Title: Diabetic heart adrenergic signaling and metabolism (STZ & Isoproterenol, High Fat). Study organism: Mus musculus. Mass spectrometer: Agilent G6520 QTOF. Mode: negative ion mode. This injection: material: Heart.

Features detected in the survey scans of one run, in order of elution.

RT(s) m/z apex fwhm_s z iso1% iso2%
1399 283.261 5.9e2 8 - - -
1400 247.048 6.2e2 29 - - -
1401 247.052 7.5e2 13 - - -
1402 268.903 9.3e2 31 - - -
1403 314.904 1.2e3 15 - - -
1403 235.920 6.3e2 20 - - -
1403 177.041 6.1e2 19 - - -
1405 380.902 8.4e2 18 - - -
1405 176.980 6.6e2 16 - - -
1406 461.273 1.1e3 41 - - -
1406 289.908 6.6e2 7 - - -
1407 938.996 9.0e2 496 - - -
1407 428.839 5.9e2 6 - - -
1408 535.808 8.9e2 11 - - -
1408 487.282 8.9e2 71 - - -
1408 275.219 6.6e2 41 - - -
1409 276.929 8.1e2 10 - - -
1409 414.869 7.5e2 6 - - -
1409 275.107 6.7e2 17 - - -
1411 594.775 7.5e2 12 1 49 -
1411 366.895 6.9e2 9 - - -
1411 514.947 6.1e2 11 - - -
1412 255.233 1.2e3 55 - - -
1412 430.837 6.7e2 15 - - -
1412 450.004 6.7e2 6 - - -
1412 693.968 6.2e2 47 - - -
1413 436.971 8.1e2 9 - - -
1413 533.811 6.5e2 34 - - -
1414 398.865 1.6e3 37 - - -
1414 412.826 1.5e3 37 - - -
1414 511.984 1.4e3 15 - - -
1414 518.851 9.8e2 55 - - -
1414 229.013 8.2e2 22 - - -
1414 458.832 6.6e2 32 - - -
1414 439.877 6.5e2 28 - - -
1414 528.987 6.5e2 11 - - -
1414 247.044 6.1e2 10 - - -
1415 719.123 9.8e2 9 - - -
1415 711.940 7.6e2 65 - - -
1415 384.970 6.8e2 11 - - -
